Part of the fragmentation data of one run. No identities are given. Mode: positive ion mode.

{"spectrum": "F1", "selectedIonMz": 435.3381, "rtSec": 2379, "masses": [98.9843,149.0229,208.9531,210.9499,212.9464,322.9171], "heights": [100,4,11,35,11,6]}

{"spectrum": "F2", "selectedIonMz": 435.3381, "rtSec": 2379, "masses": [127.1067,141.1328,276.1003,277.1079,290.1509,291.2004,320.9381,322.8590,324.8426,417.2717], "heights": [9,11,19,13,10,19,24,100,36,12]}

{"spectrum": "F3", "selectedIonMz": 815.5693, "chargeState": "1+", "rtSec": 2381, "masses": [415.3821,423.2649,585.4845,596.4020,597.4953,719.0544,783.3771,785.9885,797.5522,799.1313], "heights": [22,100,13,17,16,16,15,23,37,25]}

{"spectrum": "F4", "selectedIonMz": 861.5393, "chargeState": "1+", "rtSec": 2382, "masses": [282.9478,313.2523,505.1884,523.2167,601.5903,676.7268,772.8105,774.6051,843.5746,844.7845], "heights": [34,31,25,100,34,18,35,66,98,22]}

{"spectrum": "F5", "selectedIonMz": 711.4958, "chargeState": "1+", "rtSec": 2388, "masses": [154.8785,210.9412,237.0951,265.2835,301.1812,339.3016,449.3130,475.2559,575.5052,711.4885], "heights": [5,7,5,6,5,6,8,27,23,100]}

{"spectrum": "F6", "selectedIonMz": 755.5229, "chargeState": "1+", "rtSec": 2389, "masses": [263.2135,337.3064,339.3397,601.6292,663.6050,669.8916,681.5055,695.6815,737.6398,738.4816], "heights": [6,28,10,11,9,6,27,9,100,13]}

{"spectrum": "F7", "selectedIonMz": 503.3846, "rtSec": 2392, "masses": [281.1083,303.0807,323.3737,349.2269,377.3097,429.2160,461.3679,485.3314,486.3571,489.1753], "heights": [64,22,24,20,34,25,26,100,69,23]}

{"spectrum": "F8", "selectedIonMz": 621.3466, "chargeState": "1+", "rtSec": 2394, "masses": [224.9808,229.0478,239.0150,281.0621,337.1437,351.2660,415.1456,565.3129], "heights": [19,9,15,5,14,5,100,20]}

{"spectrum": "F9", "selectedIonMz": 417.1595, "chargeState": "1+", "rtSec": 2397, "masses": [147.0147,159.0607,215.0789,222.9854,228.9471,279.0584,304.9910,335.2177,361.0697,417.1555], "heights": [4,4,16,15,13,52,23,5,89,100]}

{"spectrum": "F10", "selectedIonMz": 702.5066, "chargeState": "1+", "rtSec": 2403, "masses": [184.0032,185.1367,320.0144,447.1222,521.2728,540.6810,576.5429,628.5148,676.6049,684.6410], "heights": [13,8,8,8,4,100,5,4,5,8]}

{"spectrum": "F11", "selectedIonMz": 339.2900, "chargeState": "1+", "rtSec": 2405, "masses": [95.0647,135.1421,149.1185,163.1644,191.1155,247.2366,251.2440,265.2319,283.2119,321.2160], "heights": [18,30,18,21,14,57,15,100,13,25]}

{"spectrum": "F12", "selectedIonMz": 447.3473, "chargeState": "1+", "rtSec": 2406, "masses": [85.0669,99.1025,141.0096,148.9666,166.9598,289.0549,307.1055], "heights": [14,6,44,5,6,54,100]}

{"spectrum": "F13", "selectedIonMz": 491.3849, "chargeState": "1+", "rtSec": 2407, "masses": [108.9706,194.9557,403.2250,433.2813,446.4030,447.4250,455.5013,473.4809,474.4064,475.1206], "heights": [10,10,15,25,66,14,20,100,18,16]}

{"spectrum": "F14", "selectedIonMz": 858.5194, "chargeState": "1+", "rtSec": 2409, "masses": [95.0856,184.0731,203.0525,265.0087,283.0188,284.0222,576.5070], "heights": [6,35,6,7,100,18,9]}

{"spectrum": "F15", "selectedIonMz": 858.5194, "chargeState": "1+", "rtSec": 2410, "masses": [282.9444,283.9427,516.5201,575.5519,576.5194,597.4730,598.4989,616.4688,840.5741], "heights": [100,18,5,6,37,14,80,8,7]}

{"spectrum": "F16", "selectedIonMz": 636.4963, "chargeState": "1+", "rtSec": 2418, "masses": [184.0975,311.2838,353.3350,381.2399,525.1658,552.1624,579.7906,581.3403,593.5997,600.3919], "heights": [66,5,14,9,6,6,6,100,11,6]}

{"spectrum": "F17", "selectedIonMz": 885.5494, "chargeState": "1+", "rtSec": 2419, "masses": [181.2143,184.0732,185.0768,269.2255,313.2521,313.2743,339.2914,343.2643,369.2766,625.5183], "heights": [5,100,12,5,5,5,11,7,14,34]}

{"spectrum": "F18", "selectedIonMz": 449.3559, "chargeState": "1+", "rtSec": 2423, "masses": [141.1053,142.0685,290.0721,291.1896,307.1521,308.1453,309.0980,389.2438,431.4125,432.3541], "heights": [49,42,32,45,17,98,100,17,52,10]}

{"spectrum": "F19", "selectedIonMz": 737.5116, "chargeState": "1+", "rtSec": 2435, "masses": [245.2719,263.1832,265.1901,301.1882,303.2298,319.2721,455.2209,475.3086,601.5952,602.6456], "heights": [20,29,22,39,27,30,29,54,100,23]}

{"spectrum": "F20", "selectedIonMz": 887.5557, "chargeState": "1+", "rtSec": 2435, "masses": [181.9062,184.0729,259.7110,339.2880,340.2901,342.1986,539.5776,615.7960,627.5245,757.8057], "heights": [7,100,8,16,8,7,7,7,51,7]}

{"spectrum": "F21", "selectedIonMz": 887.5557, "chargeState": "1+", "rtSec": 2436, "masses": [503.2104,549.2469,625.5055,626.7211,627.6484,659.3971,767.8680,857.6509,867.4010,869.6460], "heights": [8,10,21,34,100,12,11,11,10,62]}

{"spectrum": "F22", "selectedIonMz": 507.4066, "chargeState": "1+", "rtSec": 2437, "masses": [225.1748,255.2227,296.3710,433.2672,447.3394,449.3559,451.3436,471.3064,489.4137,490.3590], "heights": [10,6,7,7,10,15,33,7,100,7]}

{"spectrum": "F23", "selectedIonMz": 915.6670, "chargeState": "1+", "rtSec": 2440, "masses": [449.2042,469.3994,565.5342,588.4259,625.5914,733.5490,753.4922,871.4180,879.6511,897.6897], "heights": [15,100,14,15,23,23,15,13,29,41]}

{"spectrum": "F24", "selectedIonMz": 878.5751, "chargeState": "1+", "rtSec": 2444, "masses": [286.9288,660.5925,676.5568,698.8015,701.8192,734.2372,797.5153,860.6980,861.6659,878.5686], "heights": [71,15,27,17,19,29,27,15,23,100]}

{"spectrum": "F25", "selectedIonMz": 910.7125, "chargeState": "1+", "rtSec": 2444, "masses": [91.0548,121.1022,184.0729,203.0533,265.0096,283.0187,284.0222,285.0229,340.2943,650.5033], "heights": [5,6,40,6,5,100,32,44,8,5]}

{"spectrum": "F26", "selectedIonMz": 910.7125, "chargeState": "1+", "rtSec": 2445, "masses": [283.0022,284.0399,285.0363,627.6965,628.5376,647.4730,648.5769,649.6326,650.5328,892.8153], "heights": [17,6,10,6,9,9,51,47,100,12]}

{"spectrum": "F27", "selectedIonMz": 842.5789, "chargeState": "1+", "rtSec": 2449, "masses": [314.2494,449.3893,450.3436,463.3477,464.1311,482.6854,518.5088,538.2075,699.3033,824.6354], "heights": [11,26,28,24,13,13,12,10,14,100]}

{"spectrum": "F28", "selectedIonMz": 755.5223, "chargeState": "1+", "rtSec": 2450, "masses": [184.1486,601.6682,615.5306,663.5046,664.6818,681.5194,682.6245,697.5636,737.6038,738.6207], "heights": [20,19,19,31,20,100,33,22,95,79]}

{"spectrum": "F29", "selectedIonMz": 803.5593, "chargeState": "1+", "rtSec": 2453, "masses": [184.0849,219.1621,220.2144,221.1400,617.5157,618.5979,674.4109,730.4872,785.8706,786.5381], "heights": [33,99,52,16,10,9,7,21,75,100]}

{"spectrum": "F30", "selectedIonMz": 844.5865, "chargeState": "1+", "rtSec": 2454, "masses": [184.0366,502.6528,507.3167,659.6968,672.5822,732.5044,785.4902,788.5264,826.5568,827.5118], "heights": [6,15,6,100,70,11,6,68,14,22]}

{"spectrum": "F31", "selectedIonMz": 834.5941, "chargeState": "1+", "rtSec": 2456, "masses": [183.9713,477.0943,479.4618,481.2131,481.8344,524.3010,747.6591,809.2882,816.7412,824.7972], "heights": [46,26,35,29,32,24,42,21,100,39]}

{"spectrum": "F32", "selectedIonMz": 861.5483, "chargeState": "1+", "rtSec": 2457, "masses": [505.3304,518.4124,519.6559,599.6987,662.3195,787.6884,817.6724,835.2261,842.6034,843.5544], "heights": [20,90,45,33,24,38,80,25,40,100]}

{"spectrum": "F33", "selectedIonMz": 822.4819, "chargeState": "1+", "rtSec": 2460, "masses": [256.1815,300.2560,459.3246,518.4279,650.4558,763.5298,798.1292,800.1875,801.4630,804.4673], "heights": [60,100,87,76,71,62,98,84,58,75]}

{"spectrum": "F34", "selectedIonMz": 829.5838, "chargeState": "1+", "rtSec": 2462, "masses": [184.1312,341.1326,463.2120,464.3477,483.3790,675.4341,755.6077,791.3853,816.4806,820.7817], "heights": [49,89,41,72,28,38,86,21,100,28]}

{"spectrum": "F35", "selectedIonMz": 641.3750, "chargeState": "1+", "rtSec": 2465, "masses": [194.9801,359.2092,364.8511,469.3683,517.6174,539.7469,581.2567,623.2817,624.3530,632.0458], "heights": [100,15,23,23,15,16,20,42,63,18]}

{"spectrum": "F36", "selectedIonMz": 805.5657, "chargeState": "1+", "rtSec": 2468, "masses": [152.0067,219.1742,241.1561,370.1740,588.3408], "heights": [26,21,19,100,69]}

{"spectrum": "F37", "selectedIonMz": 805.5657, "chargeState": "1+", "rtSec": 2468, "masses": [241.1085,370.1507,588.3563], "heights": [8,51,100]}

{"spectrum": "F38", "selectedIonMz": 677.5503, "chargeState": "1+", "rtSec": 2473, "masses": [184.0642,185.0593,186.0565,407.2293,428.4687,460.2219,462.5072,659.6553,660.4757,661.5103], "heights": [100,15,7,8,5,9,8,22,6,26]}

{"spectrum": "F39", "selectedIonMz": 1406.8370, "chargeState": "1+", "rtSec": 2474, "masses": [779.6832,781.2942,854.4481,1067.6141,1080.0713,1226.0637,1261.9698,1271.1820,1371.3319,1388.4144], "heights": [51,56,51,47,94,100,85,36,91,45]}

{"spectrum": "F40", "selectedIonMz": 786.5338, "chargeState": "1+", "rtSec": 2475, "masses": [161.1868,184.0452,200.1703,502.4198,625.4047,677.5560,727.3525,728.2097,743.6376,750.8607], "heights": [24,100,29,47,26,54,75,43,46,50]}

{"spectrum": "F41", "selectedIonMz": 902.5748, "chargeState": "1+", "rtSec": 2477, "masses": [666.8494,725.3452,842.6526,843.6725,847.8666,849.5002,858.5178,884.7224,885.6780,894.2145], "heights": [21,23,100,39,21,74,21,19,27,22]}

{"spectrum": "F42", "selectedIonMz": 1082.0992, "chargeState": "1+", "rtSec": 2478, "masses": [355.7725,571.1266,675.3179,786.3507,919.5421,1004.3646,1023.0856,1045.3668,1046.4717,1064.5864], "heights": [21,49,49,82,41,41,31,76,30,100]}

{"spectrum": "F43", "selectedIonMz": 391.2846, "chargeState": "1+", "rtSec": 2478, "masses": [149.0396,166.9982,193.0940,195.1759,247.1998,252.1993,262.0853,279.3495,373.3667,374.7938], "heights": [29,18,14,46,26,34,39,100,77,18]}

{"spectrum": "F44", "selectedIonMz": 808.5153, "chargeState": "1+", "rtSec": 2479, "masses": [152.0067,219.1742,220.1777,241.1563,370.1740,371.1772,372.1793,589.3434,590.3469,808.5144], "heights": [8,4,3,4,11,13,5,8,10,100]}

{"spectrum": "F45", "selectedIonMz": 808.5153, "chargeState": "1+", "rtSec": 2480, "masses": [241.0727,242.0869,370.1312,371.1400,372.1226,588.3412,589.3302,590.3462,808.5247], "heights": [2,2,15,19,8,7,32,42,100]}

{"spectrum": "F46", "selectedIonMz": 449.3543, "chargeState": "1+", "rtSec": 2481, "masses": [99.1323,243.1655,289.1818,290.1968,291.1977,308.2772,309.1720,346.2344,387.3054,431.3838], "heights": [21,8,13,100,55,41,42,9,9,11]}

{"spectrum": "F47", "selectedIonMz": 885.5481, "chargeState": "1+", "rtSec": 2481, "masses": [184.0730,219.1740,283.0186,284.0228,285.0228,339.2862,601.5118,602.5193,603.5258,625.5154], "heights": [33,7,100,25,21,4,5,5,19,13]}

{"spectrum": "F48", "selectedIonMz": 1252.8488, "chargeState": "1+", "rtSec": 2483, "masses": [500.2112,541.9857,766.6827,822.0956,992.4443,1007.6697,1011.4438,1075.6946,1179.1711,1235.0260], "heights": [47,26,47,42,57,25,100,31,36,22]}

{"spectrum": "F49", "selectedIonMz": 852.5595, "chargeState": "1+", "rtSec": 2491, "masses": [483.1686,602.3127,634.5425,765.5031,792.6948,793.6482,795.1078,796.4789,823.6711,834.6266], "heights": [27,61,61,32,100,57,30,41,32,29]}

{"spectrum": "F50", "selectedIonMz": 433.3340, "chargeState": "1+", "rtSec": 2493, "masses": [98.9843,149.0232,208.9529,210.9499], "heights": [100,17,15,19]}

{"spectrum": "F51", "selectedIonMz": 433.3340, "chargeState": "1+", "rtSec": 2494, "masses": [109.0301,215.0299,289.1930,320.8663,322.3012,322.9263,330.9926,347.9588,351.3275,415.4251], "heights": [8,13,25,100,31,63,6,4,10,55]}

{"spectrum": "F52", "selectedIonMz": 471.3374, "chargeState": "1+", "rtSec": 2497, "masses": [171.0050,172.0085,329.1723,330.1753,331.1783,471.3346], "heights": [1,1,5,13,6,100]}

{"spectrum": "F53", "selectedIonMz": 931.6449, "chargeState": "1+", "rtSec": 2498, "masses": [283.0169,286.9903,287.9936,288.9944,317.8965,356.1194,356.1668,466.8088,573.3260,760.7524], "heights": [5,100,15,15,5,5,5,5,5,5]}

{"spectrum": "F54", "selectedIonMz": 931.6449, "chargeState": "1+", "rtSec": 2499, "masses": [286.9424,667.5171,671.4684,689.7667,786.6827,846.6218,871.7030,873.7745,888.4490,923.2676], "heights": [100,15,43,15,25,32,35,19,15,16]}

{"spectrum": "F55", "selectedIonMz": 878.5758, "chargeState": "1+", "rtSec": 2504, "masses": [660.5299,791.4198,792.4946,793.5726,819.6290,846.5208,849.8243,860.4468,861.4777,870.1492], "heights": [11,100,12,25,43,9,10,22,9,11]}

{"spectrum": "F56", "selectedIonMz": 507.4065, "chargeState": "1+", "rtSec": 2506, "masses": [249.1765,253.0328,324.2105,419.0472,447.5347,471.4732,475.2253,489.3782,490.3249,498.0168], "heights": [10,36,11,19,9,17,10,100,27,21]}

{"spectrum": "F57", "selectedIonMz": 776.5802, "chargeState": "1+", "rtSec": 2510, "masses": [289.1714,397.6603,475.3462,504.5206,585.0410,675.1215,688.1110,717.6207,747.0444,759.4868], "heights": [23,27,21,21,32,23,22,100,40,32]}

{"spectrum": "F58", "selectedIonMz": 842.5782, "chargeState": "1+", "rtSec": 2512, "masses": [262.3249,500.4736,502.4214,518.5662,680.6897,721.0975,783.7146,799.3239,824.7114,825.5765], "heights": [100,92,19,94,94,17,29,15,34,20]}

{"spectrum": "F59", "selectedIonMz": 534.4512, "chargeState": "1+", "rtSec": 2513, "masses": [265.8806,323.2579,349.4279,401.3476,474.5180,489.5627,490.3098,503.0879,516.7902,517.5117], "heights": [51,33,52,52,100,33,43,41,79,93]}

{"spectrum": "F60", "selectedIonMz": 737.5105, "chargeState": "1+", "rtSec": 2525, "masses": [210.9869,245.1812,301.1661,319.2245,339.3142,455.2103,475.2842,476.2803,583.4583,601.5313], "heights": [5,11,8,7,9,8,100,7,9,16]}

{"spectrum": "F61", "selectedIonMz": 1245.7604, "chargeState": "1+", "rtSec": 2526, "masses": [555.7092,687.2192,850.8025,919.6840,954.5656,973.6100,1176.7922,1182.3818,1207.4331,1227.8411], "heights": [22,27,23,24,39,79,24,23,23,100]}

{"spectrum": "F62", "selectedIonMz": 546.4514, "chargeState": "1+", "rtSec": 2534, "masses": [208.1646,346.1931,406.1603,441.3454,447.6691,486.3505,510.3628,528.4271,529.3657,537.9376], "heights": [9,30,6,7,19,10,7,19,100,6]}

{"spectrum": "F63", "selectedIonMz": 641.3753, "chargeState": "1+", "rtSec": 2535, "masses": [329.2636,454.9459,459.0019,517.4477,557.0016,570.0500,585.3337,623.4715,624.7128,632.2815], "heights": [61,36,36,47,30,100,67,52,41,47]}

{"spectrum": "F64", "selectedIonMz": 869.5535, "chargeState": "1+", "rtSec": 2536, "masses": [311.1517,609.4907,627.5755,684.7677,811.5913,813.5129,840.4126,851.6113,853.3506,867.0972], "heights": [54,100,59,64,51,71,52,77,68,54]}

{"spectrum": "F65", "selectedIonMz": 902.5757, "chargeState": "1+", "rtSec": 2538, "masses": [815.5447,829.4503,842.7477,843.6472,844.5214,865.8423,874.4996,883.5426,884.1984,885.0723], "heights": [77,94,49,71,95,85,100,61,92,48]}

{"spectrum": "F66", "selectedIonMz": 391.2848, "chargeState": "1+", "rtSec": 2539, "masses": [113.1525,148.9621,166.9703,261.0285,279.1024,373.2289], "heights": [23,86,15,32,100,5]}

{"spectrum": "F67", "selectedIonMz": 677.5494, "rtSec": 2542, "masses": [184.0179,185.0890,186.1141,634.5311,659.6137,660.6564,661.5497], "heights": [100,13,5,4,9,12,7]}

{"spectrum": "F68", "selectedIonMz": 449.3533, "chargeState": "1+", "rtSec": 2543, "masses": [100.1320,141.1466,142.1218,143.1414,289.0433,290.1660,291.1319,308.1351,309.2096,431.2234], "heights": [12,56,65,6,26,91,100,17,30,5]}

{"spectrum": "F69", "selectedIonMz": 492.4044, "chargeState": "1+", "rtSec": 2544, "masses": [252.2213,448.0930,457.8300,466.1456,474.5295,488.2818], "heights": [11,39,9,21,100,14]}

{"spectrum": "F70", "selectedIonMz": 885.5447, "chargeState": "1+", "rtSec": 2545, "masses": [95.0856,109.1012,184.0731,203.0518,265.0075,283.0187,284.0220,285.0233,603.5261], "heights": [6,5,49,6,8,100,34,20,6]}

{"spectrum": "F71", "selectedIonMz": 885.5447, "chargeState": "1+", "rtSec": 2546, "masses": [283.0382,283.9308,508.0208,623.5225,624.7084,625.5853,723.5983,741.5652,867.0857,867.7299], "heights": [100,40,28,97,50,85,26,32,23,51]}

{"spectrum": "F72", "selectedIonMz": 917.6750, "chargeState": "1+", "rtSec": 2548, "masses": [469.3892,470.3007,471.3198,899.6398], "heights": [51,100,49,4]}

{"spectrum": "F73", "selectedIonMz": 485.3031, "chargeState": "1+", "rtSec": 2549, "masses": [228.0044,241.1205,267.0172,378.9437,425.4656,439.6803,455.6698,466.4139,467.4796,468.3447], "heights": [17,20,16,18,38,33,24,47,68,100]}

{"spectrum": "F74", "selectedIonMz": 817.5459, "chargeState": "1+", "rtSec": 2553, "masses": [172.9293,184.0731,185.0768,186.0775,198.9741,283.0187,364.9385,461.2021,463.2177,535.5053], "heights": [5,100,13,4,15,71,5,10,11,15]}

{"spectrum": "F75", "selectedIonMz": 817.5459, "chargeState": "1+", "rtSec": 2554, "masses": [198.9899,282.9734,463.2209,465.4500,535.7051,671.2982,776.5674,782.9515,799.4191,808.9349], "heights": [41,31,50,40,100,52,37,47,80,52]}

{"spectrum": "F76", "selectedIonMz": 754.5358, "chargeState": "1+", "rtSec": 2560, "masses": [184.0188,185.0984,571.5344,695.5909,737.6548], "heights": [100,6,5,15,14]}

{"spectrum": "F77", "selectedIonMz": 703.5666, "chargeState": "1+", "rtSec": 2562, "masses": [183.9459,185.0711,186.0904,564.2988,621.3612,644.4798,659.2380,685.5624,686.5499,695.5195], "heights": [100,25,11,4,5,9,4,18,16,4]}

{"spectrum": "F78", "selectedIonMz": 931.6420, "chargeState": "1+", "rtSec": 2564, "masses": [286.9742,671.6830,769.5258,843.7499,871.5825,875.9227,887.4825,904.5605,913.2766,914.3439], "heights": [100,60,17,17,16,20,15,14,36,15]}

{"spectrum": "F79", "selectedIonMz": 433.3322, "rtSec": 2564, "masses": [98.9843,149.0233,208.9531,210.9501,320.9192,322.9159], "heights": [100,9,25,31,6,5]}

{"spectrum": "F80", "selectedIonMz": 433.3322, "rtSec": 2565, "masses": [211.0120,275.2919,295.2181,320.0553,320.8747,322.8536,328.0688,361.2097,390.3512,415.3528], "heights": [29,97,20,19,100,49,19,19,33,55]}

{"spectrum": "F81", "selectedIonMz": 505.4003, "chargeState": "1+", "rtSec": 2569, "masses": [265.0573,283.2566,446.0078,473.2405,487.5039,488.4079], "heights": [25,19,23,9,100,6]}

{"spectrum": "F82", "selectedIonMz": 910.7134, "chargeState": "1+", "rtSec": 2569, "masses": [282.9312,363.3994,463.3347,528.5372,628.6146,648.5877,650.6885,756.9548,836.9415,866.7689], "heights": [25,11,12,10,29,22,100,12,12,12]}

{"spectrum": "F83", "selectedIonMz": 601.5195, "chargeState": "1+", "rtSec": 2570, "masses": [245.2716,263.1927,265.2038,289.1794,313.1904,319.2636,339.2383,345.2454,527.6272,601.5139], "heights": [6,7,9,7,7,17,100,20,6,76]}

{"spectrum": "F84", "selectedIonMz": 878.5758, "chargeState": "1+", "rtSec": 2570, "masses": [287.0796,518.7924,679.5361,702.4458,725.1465,791.6016,793.3821,801.5150,819.7565,861.2750], "heights": [24,14,16,15,18,100,39,15,86,15]}

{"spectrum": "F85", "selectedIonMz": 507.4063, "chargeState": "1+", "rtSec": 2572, "masses": [251.2418,296.0964,411.2981,413.6524,419.1657,445.7148,477.1286,489.4997,490.3481,498.2731], "heights": [22,13,17,18,22,13,21,100,25,17]}

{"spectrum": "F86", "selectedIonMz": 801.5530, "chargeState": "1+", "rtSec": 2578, "masses": [365.1841,377.2732,682.6130,741.6499,742.5579,743.5901,745.6306,759.4802,783.6072,784.5693], "heights": [7,8,14,12,31,14,6,17,100,9]}

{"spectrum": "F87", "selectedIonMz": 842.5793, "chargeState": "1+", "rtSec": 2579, "masses": [184.0729,250.2518,262.2527,264.2685,280.2645,288.0158,502.4951,518.4911,667.4009], "heights": [100,6,46,13,6,4,4,6,4]}

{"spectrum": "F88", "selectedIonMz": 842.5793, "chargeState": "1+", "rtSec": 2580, "masses": [262.2986,500.5615,502.8761,518.5923,557.8254,586.3679,755.7241,784.4658,824.6521,825.4294], "heights": [100,91,25,61,28,62,32,41,73,75]}

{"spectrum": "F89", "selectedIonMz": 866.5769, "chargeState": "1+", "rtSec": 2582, "masses": [282.9669,287.1059,505.4895,582.6150,584.3019,648.3749,694.6886,807.5947,848.6757,860.7378], "heights": [22,31,16,16,29,47,16,100,42,30]}

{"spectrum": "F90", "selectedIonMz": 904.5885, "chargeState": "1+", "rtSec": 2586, "masses": [184.0730,286.9899,305.0013,331.8491,463.2154,593.4545,636.5897,710.9086,743.4515,819.4989], "heights": [36,100,6,5,7,5,5,6,6,8]}

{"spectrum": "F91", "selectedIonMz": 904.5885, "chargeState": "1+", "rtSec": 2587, "masses": [286.8930,755.5811,757.5653,817.5433,819.7034,843.8901,846.5957,886.1422,886.7738,887.6042], "heights": [85,39,22,31,49,23,36,35,100,22]}

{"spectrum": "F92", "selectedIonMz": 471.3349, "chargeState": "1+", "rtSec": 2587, "masses": [123.8382,146.9331,171.0061,172.0103,317.7421,328.3935,329.1719,330.1757,331.1792,471.3348], "heights": [1,1,2,1,1,1,7,18,7,100]}

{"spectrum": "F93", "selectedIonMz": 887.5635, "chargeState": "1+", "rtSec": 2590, "masses": [127.9774,184.0732,280.9735,283.0224,298.9848,322.3093,339.2891,345.2764,627.5311,802.4982], "heights": [9,100,9,10,12,9,9,12,42,17]}

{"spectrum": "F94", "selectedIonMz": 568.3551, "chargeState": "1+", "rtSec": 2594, "masses": [163.0181,177.0339,221.0960,228.9555,269.9586,281.0602,287.9685,427.4052,428.1255,509.2692], "heights": [20,12,19,100,70,21,51,40,24,32]}

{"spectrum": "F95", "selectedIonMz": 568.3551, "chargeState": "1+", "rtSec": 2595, "masses": [269.9254,428.0341,550.4604], "heights": [8,100,33]}

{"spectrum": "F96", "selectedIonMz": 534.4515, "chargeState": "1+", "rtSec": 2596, "masses": [262.3084,280.3377,401.3470,473.4138,492.7784,504.5650,516.4808,517.4399,518.7778,525.1764], "heights": [10,18,6,8,8,21,100,17,8,22]}

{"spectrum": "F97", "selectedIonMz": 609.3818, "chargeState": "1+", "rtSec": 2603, "masses": [104.1071,184.0732,185.0769,193.9450,309.3368,355.2515,376.8797,439.4095,463.2949,569.2758], "heights": [42,100,21,5,5,5,6,7,6,6]}

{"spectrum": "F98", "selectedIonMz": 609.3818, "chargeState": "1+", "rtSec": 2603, "masses": [173.1400,351.3069,355.1280,357.1482,367.3806,536.2507,549.5968,553.3211,590.0942,591.2744], "heights": [39,42,60,37,96,32,80,100,47,53]}

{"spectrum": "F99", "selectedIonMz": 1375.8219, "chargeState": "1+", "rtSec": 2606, "masses": [701.5945,723.9585,809.7516,879.4391,909.7208,1297.7865,1317.0017,1327.4629,1337.6643,1358.0177], "heights": [58,47,42,55,42,62,100,54,45,86]}

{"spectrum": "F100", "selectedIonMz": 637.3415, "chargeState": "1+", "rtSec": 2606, "masses": [376.2514,431.1345,432.3159,494.1758,542.4008,550.2715,581.2800,582.4049,606.4330,619.5512], "heights": [6,6,12,8,9,4,100,8,26,7]}

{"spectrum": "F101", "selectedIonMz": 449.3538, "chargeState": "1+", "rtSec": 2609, "masses": [85.0809,141.0448,142.0751,143.1000,289.1738,290.1252,291.1158,308.2452,309.2124,449.3540], "heights": [10,58,41,12,31,84,100,17,15,26]}

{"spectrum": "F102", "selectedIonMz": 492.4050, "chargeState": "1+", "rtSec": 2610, "masses": [187.0838,238.2227,253.2906,386.3969,409.2104,431.5092,437.1457,472.7946,474.4341,476.1227], "heights": [26,81,38,40,69,71,100,89,66,28]}

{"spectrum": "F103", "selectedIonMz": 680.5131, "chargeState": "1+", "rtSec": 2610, "masses": [184.0731,185.0768,186.0775], "heights": [100,28,13]}

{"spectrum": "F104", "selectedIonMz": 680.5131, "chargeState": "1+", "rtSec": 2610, "masses": [184.0591,185.0606,363.2565,365.1835,518.5266,556.5722,620.2687,637.3826,663.3087,665.3793], "heights": [100,69,21,18,19,45,29,31,64,34]}

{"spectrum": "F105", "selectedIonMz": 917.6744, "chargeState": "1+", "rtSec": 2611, "masses": [237.9122,283.0182,286.9900,305.0021], "heights": [4,11,100,6]}

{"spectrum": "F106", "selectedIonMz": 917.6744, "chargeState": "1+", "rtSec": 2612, "masses": [282.9847,286.9582,469.3666,470.3744,471.3983,657.5067,765.5527,830.5002,899.5013,900.6281], "heights": [15,85,58,100,63,30,11,11,28,21]}

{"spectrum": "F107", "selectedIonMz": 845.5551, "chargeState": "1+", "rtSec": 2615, "masses": [184.0730,252.2681,264.2683,265.2717,282.2793,339.2887,459.2476,489.2351,507.2476,521.5101], "heights": [17,10,100,59,9,8,20,7,29,10]}

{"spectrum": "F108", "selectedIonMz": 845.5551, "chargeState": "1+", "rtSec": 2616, "masses": [264.2328,459.3120,502.5509,503.5128,505.5112,507.3354,520.6846,521.6678,683.6532,827.6437], "heights": [47,35,11,71,18,84,18,52,14,100]}

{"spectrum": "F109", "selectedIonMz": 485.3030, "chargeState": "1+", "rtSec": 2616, "masses": [91.1129,156.1110,196.9804,261.1544,329.1739,330.1758,344.1897,350.3595,369.2531,400.0811], "heights": [42,41,38,42,73,61,100,44,42,46]}

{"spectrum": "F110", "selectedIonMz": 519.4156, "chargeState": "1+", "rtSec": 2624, "masses": [284.1308,363.2843,365.2053,457.8774,463.3108,501.4849,503.1355,504.2265,510.1277,519.4214], "heights": [3,4,3,5,4,19,9,6,3,100]}

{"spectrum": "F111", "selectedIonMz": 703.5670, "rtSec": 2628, "masses": [184.0011,185.0203,185.9883,605.6809,685.5807,686.7814,695.2780,703.5693], "heights": [100,27,21,4,16,4,4,17]}

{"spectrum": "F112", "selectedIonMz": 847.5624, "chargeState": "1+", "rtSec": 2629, "masses": [120.9661,184.0729,222.0133,223.0175,264.2677,265.2730,339.2911,459.2489,509.2617,648.5009], "heights": [20,18,100,8,7,9,5,5,10,16]}

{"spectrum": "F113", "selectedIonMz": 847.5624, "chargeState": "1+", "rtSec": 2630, "masses": [221.9176,459.3163,509.2858,586.7667,629.3596,648.6421,746.6691,760.3494,829.5223,847.5558], "heights": [32,21,45,26,20,29,35,26,42,100]}

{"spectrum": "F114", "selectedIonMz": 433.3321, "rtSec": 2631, "masses": [98.9842,208.9529,210.9499,320.9183,322.9160], "heights": [100,23,32,7,5]}

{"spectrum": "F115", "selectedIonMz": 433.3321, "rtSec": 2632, "masses": [141.0652,210.8265,275.1454,299.2150,313.3642,320.9137,322.9492,338.3588,377.3720,397.0688], "heights": [13,16,15,12,16,100,45,13,29,12]}

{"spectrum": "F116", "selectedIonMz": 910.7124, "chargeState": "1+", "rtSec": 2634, "masses": [184.0729,265.0087,283.0186,284.0221,628.5363,650.5165], "heights": [6,6,100,16,12,8]}

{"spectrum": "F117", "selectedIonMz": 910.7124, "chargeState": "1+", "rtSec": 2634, "masses": [282.9688,283.9533,627.6759,628.5948,649.5719,650.5883,651.5646,668.6056,892.5344], "heights": [55,6,5,26,20,100,10,6,4]}

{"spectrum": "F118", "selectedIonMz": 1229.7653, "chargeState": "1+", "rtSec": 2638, "masses": [521.6251,567.5176,940.8682,1050.9752,1061.4896,1062.3156,1169.8914,1174.4392,1210.4568,1211.8188], "heights": [20,11,25,15,11,12,12,12,15,100]}

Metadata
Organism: Homo sapiens
Instrument: LTQ Orbitrap Velos
Study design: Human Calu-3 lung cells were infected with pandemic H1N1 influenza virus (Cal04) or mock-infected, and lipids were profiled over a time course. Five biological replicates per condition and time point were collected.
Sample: extract: MPLEx chloroform/methanol, organic phase (lipids); treatment: mock infection; material: cultured lung cells, lipid extract; time: 36 h; strain: Calu-3; method: lipidomics LC-MS/MS, positive mode, C18 column, LTQ Orbitrap Velos
Study: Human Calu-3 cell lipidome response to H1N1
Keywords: omics, lipidomics, H7N9
MassIVE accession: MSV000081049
